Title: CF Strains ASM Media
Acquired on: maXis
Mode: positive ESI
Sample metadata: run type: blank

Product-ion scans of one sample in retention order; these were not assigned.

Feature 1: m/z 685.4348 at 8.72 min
90.0628 11
98.9853 13
146.0852 12
184.0747 45
195.1372 14
257.0864 17
261.1277 11
268.1252 13
320.9578 13
440.2241 12
497.2599 12
553.3304 25
608.3995 12
685.4329 100

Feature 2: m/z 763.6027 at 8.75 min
121.0615 6
133.1007 7
184.0754 100
185.0756 17
215.0444 6
297.1328 7
441.2923 6
444.7986 6
503.2896 7
521.1587 7
603.5334 8
604.5488 9
649.6263 7
658.6581 7

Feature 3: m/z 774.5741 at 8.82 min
117.0900 7
125.0029 10
184.0744 100
185.0767 14
198.2234 6
264.2685 13
264.3144 6
339.2895 11
368.3513 6
633.5867 17
634.5735 11
659.5928 6
675.6270 6
774.5663 6

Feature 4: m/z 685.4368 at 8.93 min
157.1195 4
171.1045 4
184.0753 9
314.1956 3
353.2825 4
411.3357 4
453.9557 4
549.4788 8
552.3404 4
553.3358 5
554.3356 4
608.3984 4
611.4191 4
685.4373 100

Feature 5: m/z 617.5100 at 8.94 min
106.0510 22
137.0933 21
145.1330 21
292.9573 21
315.1759 22
352.9351 20
371.9808 24
475.9981 31
477.9921 39
540.0107 34
558.0187 22
615.5784 57
615.9643 23
617.5123 100

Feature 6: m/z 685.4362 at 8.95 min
144.1003 4
157.1270 4
184.0749 7
242.2858 6
278.2113 4
353.1368 4
353.2574 8
418.3156 4
552.3400 4
553.3312 6
553.8350 4
555.4032 4
609.4006 4
685.4359 100

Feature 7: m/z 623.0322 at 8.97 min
184.0746 19
243.9423 15
294.9473 16
331.9544 16
393.9814 34
413.9738 20
415.9812 19
455.9903 19
475.9955 29
477.9904 39
540.0078 100
541.0236 21
558.0210 34
623.0321 80

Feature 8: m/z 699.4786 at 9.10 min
119.0947 6
157.1121 6
175.1467 7
184.0749 100
186.1193 6
186.1464 7
215.1479 9
247.0634 6
291.2314 8
292.2262 7
422.8038 6
505.3258 7
603.4042 9
605.5565 19

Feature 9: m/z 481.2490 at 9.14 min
109.0713 13
166.0614 12
184.0694 11
187.1186 14
210.1609 12
243.0740 12
275.0696 12
309.1387 15
349.0062 11
349.1399 12
405.1985 12
425.2352 12
441.3178 11
481.2502 100

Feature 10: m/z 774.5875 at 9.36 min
104.1070 12
137.1304 13
170.0321 11
184.0739 100
185.0783 15
264.2615 14
574.5515 15
577.5933 12
603.5549 12
605.5423 11
633.5794 15
634.5829 18
662.6332 14
774.5911 34

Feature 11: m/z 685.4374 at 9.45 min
117.0927 13
136.0803 12
137.1375 14
184.0721 19
195.1039 12
247.1602 11
283.2704 13
301.0797 11
339.2893 12
389.2527 11
421.2498 11
506.3539 12
573.2999 11
685.4362 100

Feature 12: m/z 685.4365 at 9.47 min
101.0729 12
134.0934 13
144.0788 17
175.1322 11
184.0772 15
185.1929 12
210.1205 21
313.2061 12
341.3062 12
463.3126 12
467.3390 16
515.3531 14
576.1163 12
685.4372 100

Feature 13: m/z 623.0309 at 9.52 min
181.0900 15
331.9588 22
351.9637 17
393.9725 24
413.9762 19
415.9664 22
416.9510 14
457.9769 15
475.9948 21
477.9953 19
540.0014 74
541.0068 15
558.0173 47
623.0342 100

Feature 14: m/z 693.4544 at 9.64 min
211.0932 16
309.7256 15
318.2531 16
337.2306 20
352.3671 18
371.1678 19
411.3834 15
435.2081 16
483.3803 23
505.3457 20
506.3569 17
691.4318 29
691.5092 20
693.4517 100

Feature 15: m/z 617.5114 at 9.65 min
77.0408 27
265.0999 20
297.3657 22
331.9546 21
398.9757 19
415.9728 31
454.7389 20
475.9969 20
477.9891 31
540.0057 80
558.0220 43
615.4489 28
615.5760 76
617.5098 100

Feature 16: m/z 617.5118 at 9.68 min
117.0909 31
157.1218 31
267.2337 36
305.2533 32
333.2451 35
351.9603 32
386.7070 37
415.9813 32
477.9884 52
499.3724 31
540.0065 34
615.4418 56
615.5868 53
617.5065 100

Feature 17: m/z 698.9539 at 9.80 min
87.0464 5
108.0873 3
125.0005 3
184.0755 100
200.1230 3
203.1290 9
229.1510 4
262.1777 3
319.2075 4
561.4946 3
575.3673 3
605.5530 5
695.9670 3
698.9469 9

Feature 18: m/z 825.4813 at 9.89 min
65.9781 14
104.1071 17
184.0746 69
194.0587 12
206.0538 14
260.1651 13
264.2676 14
305.9830 100
306.9825 29
673.5265 12
821.5994 24
822.5875 20
823.6104 29
825.4884 36

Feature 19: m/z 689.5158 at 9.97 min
87.0473 15
131.0811 14
133.0912 14
157.1068 14
203.1284 12
221.1386 14
225.2188 13
283.2701 13
455.0400 12
519.3087 13
550.4978 18
685.4194 18
686.4377 20
689.5169 100

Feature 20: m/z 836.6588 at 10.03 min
86.1004 13
117.0942 14
131.0721 14
184.0747 85
205.0511 13
205.1251 13
219.1743 13
242.2842 21
366.2481 13
475.3009 15
577.5185 20
597.5195 14
781.5414 16
836.6558 100

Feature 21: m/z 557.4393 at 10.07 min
87.0474 17
113.1317 12
166.0895 27
173.1386 12
283.2570 11
398.2182 12
415.0732 11
443.3872 12
457.2842 20
458.3035 12
513.3531 16
555.4966 11
555.5294 12
557.4393 100

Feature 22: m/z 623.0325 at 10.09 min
311.9529 27
393.9721 20
411.9806 23
415.9671 22
455.9902 20
475.9875 36
477.9818 53
478.0110 36
540.0087 100
541.0144 23
558.0216 29
620.3652 20
621.4086 21
623.0342 82

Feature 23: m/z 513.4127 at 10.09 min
102.0906 11
134.0910 10
149.1378 9
163.1513 9
174.1313 13
176.9969 9
190.8678 11
256.2647 19
264.2689 9
271.2361 10
401.2446 11
494.5340 9
511.3996 24
513.4130 100

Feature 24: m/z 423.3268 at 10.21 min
128.1079 6
134.9813 6
138.0923 6
149.0192 6
158.9990 9
184.0749 6
195.1236 7
293.1481 6
307.1534 8
347.1559 7
408.3192 7
420.3960 8
420.4490 7
423.3247 100

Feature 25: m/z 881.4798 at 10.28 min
133.0825 13
147.0237 15
200.8713 14
283.0161 13
284.0051 14
305.9829 100
306.9837 27
367.9659 13
479.2878 15
608.8508 14
644.5220 13
670.6504 14
879.5990 13
881.4790 23

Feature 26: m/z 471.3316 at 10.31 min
251.0506 10
260.1714 14
270.2779 9
299.1685 10
310.3105 11
319.1442 14
326.3040 13
378.8595 12
399.3059 10
431.3152 13
447.3894 15
454.4386 10
469.2016 9
471.3330 100

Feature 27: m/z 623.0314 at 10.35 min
290.9364 17
331.9538 17
393.9816 18
455.1967 23
475.9948 22
477.9883 23
511.2565 17
540.0046 75
558.0250 28
559.0203 23
619.3614 18
620.3708 23
621.4096 19
623.0328 100

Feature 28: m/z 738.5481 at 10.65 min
157.1206 6
161.1366 5
170.1153 6
184.0744 7
239.2371 6
251.1578 7
313.2709 7
599.4935 7
617.5112 10
640.9243 6
680.5012 6
735.4537 19
736.4522 11
738.5485 100

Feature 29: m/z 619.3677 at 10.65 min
76.0704 24
109.0692 29
280.2575 24
393.9776 31
413.9782 28
415.9790 28
455.9873 35
457.9883 35
475.9943 28
478.9759 24
540.0106 49
559.0224 27
616.5870 51
619.3716 100

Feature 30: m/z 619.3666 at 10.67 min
118.0771 14
125.0216 15
243.2877 16
264.2722 22
268.3009 18
290.9270 19
349.9572 18
393.9745 19
477.9872 29
540.0090 52
541.0101 15
558.0181 20
573.3757 16
619.3689 100

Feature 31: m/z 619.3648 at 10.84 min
205.1195 22
247.9326 25
270.0066 22
393.9691 23
415.9772 23
455.9968 27
475.9840 29
540.0071 93
558.0164 23
573.3746 28
616.4611 25
616.5685 25
617.4165 33
619.3691 100

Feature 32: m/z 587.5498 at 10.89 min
103.9936 12
124.1134 10
131.0336 11
308.2936 10
311.2921 11
312.2986 18
317.2404 11
321.2004 10
438.2833 11
483.3834 11
527.5184 13
584.6266 10
585.6219 11
587.5519 100

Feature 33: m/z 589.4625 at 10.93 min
106.9515 12
121.1030 12
220.1317 10
241.1468 10
254.8473 11
255.1520 11
264.2682 14
306.2616 12
310.3062 10
527.3577 11
586.5256 11
587.5489 100
587.6335 28
587.6671 11

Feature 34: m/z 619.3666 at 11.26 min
80.9505 27
262.2527 36
264.2667 29
284.2448 20
351.9594 21
373.9615 20
477.9936 30
540.0101 41
558.0153 26
573.3687 29
616.5315 23
616.5752 46
617.5858 23
619.3644 100

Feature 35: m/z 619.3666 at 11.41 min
65.0898 29
105.0768 25
159.1042 24
262.2579 31
361.1496 21
393.9721 36
413.9907 24
477.9903 31
490.2996 23
499.2714 23
540.0071 48
573.3613 48
577.5297 23
619.3674 100

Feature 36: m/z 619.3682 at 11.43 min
175.1348 19
207.0685 19
252.2691 21
262.2522 68
271.1182 19
282.2674 19
299.3161 20
339.2892 21
477.9921 59
540.0118 20
558.0096 33
616.5971 24
617.4150 26
619.3705 100

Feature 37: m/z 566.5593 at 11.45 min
150.1348 13
175.1374 16
252.2748 14
264.2692 100
265.2768 27
282.2772 67
283.2812 26
299.3080 19
299.3437 13
310.3105 59
311.3152 31
327.3430 17
341.0857 14
563.5367 13

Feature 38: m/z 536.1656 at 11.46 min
149.0464 44
150.0471 28
167.0559 29
282.0504 25
282.2831 25
299.0627 100
299.3072 78
301.0569 31
359.0219 25
415.0411 43
418.0486 24
472.7924 26
503.1126 31
505.1032 25

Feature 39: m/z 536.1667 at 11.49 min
176.0647 21
218.0987 18
264.2722 32
281.0550 32
281.3026 21
282.2808 97
282.3228 20
283.2845 40
299.0628 100
300.0663 38
311.3198 21
344.9706 29
415.0363 23
416.0377 21

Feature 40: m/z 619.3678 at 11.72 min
86.9102 16
146.9393 15
246.9913 17
289.9435 16
292.0085 15
307.1912 24
399.7029 16
430.2875 15
475.9901 18
477.9930 26
540.0128 19
574.3599 17
616.5927 15
619.3612 100

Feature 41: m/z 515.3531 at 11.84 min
121.1183 12
167.1490 12
172.0363 19
257.2295 11
291.1494 12
298.9514 11
314.8189 12
337.8221 11
380.7881 11
381.8037 11
512.5043 12
512.5378 14
513.3956 15
515.3563 100

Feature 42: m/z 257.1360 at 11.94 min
112.9988 9
119.0710 8
130.0668 19
133.0538 9
146.0622 18
146.0855 8
147.0705 31
174.0531 9
175.0663 100
186.0565 22
187.0564 7
188.0740 21
198.1062 7
200.1089 10

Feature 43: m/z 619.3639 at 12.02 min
87.0435 20
160.9067 21
188.0111 22
235.0915 21
289.9465 19
309.3267 19
415.9857 20
475.9889 19
536.1167 22
558.0161 26
566.8629 25
617.0043 19
617.3816 21
619.3631 100

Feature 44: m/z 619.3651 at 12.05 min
95.0906 28
306.9368 25
307.1911 30
324.3246 26
413.9748 27
433.9734 30
453.7985 36
457.2392 27
477.9870 50
540.0030 70
555.6976 34
558.0162 50
602.5784 30
619.3717 100

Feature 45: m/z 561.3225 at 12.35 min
158.0197 15
190.0854 12
239.1469 14
253.1106 11
281.2856 16
282.2774 26
348.9975 14
421.2831 14
456.9831 16
515.3222 11
516.3325 22
559.3818 53
559.5179 30
561.3260 100

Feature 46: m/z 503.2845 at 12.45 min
146.9996 9
155.1175 9
176.0752 12
229.0266 11
281.2432 13
310.0724 15
353.2935 17
400.2397 11
439.2112 14
457.2825 15
501.2495 10
501.3062 10
501.3682 12
503.2855 100

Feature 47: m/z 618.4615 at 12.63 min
168.0786 11
177.1190 15
186.0138 16
336.2941 11
477.9902 12
503.5363 11
540.0005 14
560.5017 100
560.5474 24
561.5070 40
562.5137 14
573.3944 13
615.5753 23
616.5706 11

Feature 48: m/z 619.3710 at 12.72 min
90.0669 22
103.0534 24
221.1987 24
254.9786 22
400.7585 24
493.9881 22
504.5011 25
540.0012 38
540.0305 31
560.5106 65
561.5075 31
564.5731 22
577.3500 28
619.3675 100

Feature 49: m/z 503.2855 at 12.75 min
117.9609 11
213.0732 12
245.1274 13
315.1694 13
323.2776 10
357.1909 14
371.2113 17
399.2353 11
457.2789 33
501.0906 20
501.2108 11
501.3467 10
501.3799 14
503.2848 100

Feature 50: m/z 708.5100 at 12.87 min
311.2946 14
439.2108 19
475.0055 12
494.0825 12
495.2710 17
496.2659 28
550.1860 13
551.3275 100
552.3376 25
607.3853 67
608.3954 46
663.4550 32
664.4479 39
705.4292 18

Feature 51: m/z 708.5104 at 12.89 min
189.1688 10
211.2427 9
495.2688 41
496.2724 15
551.3286 71
552.3308 37
553.3349 10
607.3909 76
608.3886 64
640.4927 13
663.4542 100
663.6928 11
664.4534 62
665.4567 24

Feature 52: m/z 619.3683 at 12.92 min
87.0436 20
205.1192 18
450.9697 18
540.0297 28
552.9827 19
553.4222 20
579.3214 18
579.3692 22
580.2978 19
616.3529 21
616.5943 20
617.4589 18
617.5825 46
619.3629 100

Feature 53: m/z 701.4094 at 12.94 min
125.0017 12
184.0745 100
186.0732 12
200.1227 16
299.0620 13
333.7177 12
552.3529 12
607.3966 14
685.4388 15
697.6207 13
698.4548 15
699.4363 13
699.5204 13
701.4081 33

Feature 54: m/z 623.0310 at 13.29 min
124.9993 33
184.0826 32
292.9374 29
364.7772 29
393.9637 36
415.9719 41
477.9947 53
478.9986 32
540.0015 100
541.0092 40
551.1010 28
558.0235 31
619.3972 29
623.0320 94

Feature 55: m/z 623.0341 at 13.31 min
123.9968 17
216.9376 18
264.2625 19
289.9402 20
291.9406 18
396.1066 17
413.9793 27
455.9898 30
475.9880 24
477.9907 27
531.8823 18
540.0062 87
558.0131 38
623.0339 100

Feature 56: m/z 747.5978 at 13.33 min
179.1829 11
184.0756 100
185.0787 31
275.2054 13
308.2409 12
308.2933 11
326.9147 15
339.2966 18
345.9675 12
357.1449 11
388.2924 13
603.5325 14
606.5476 12
623.0192 11
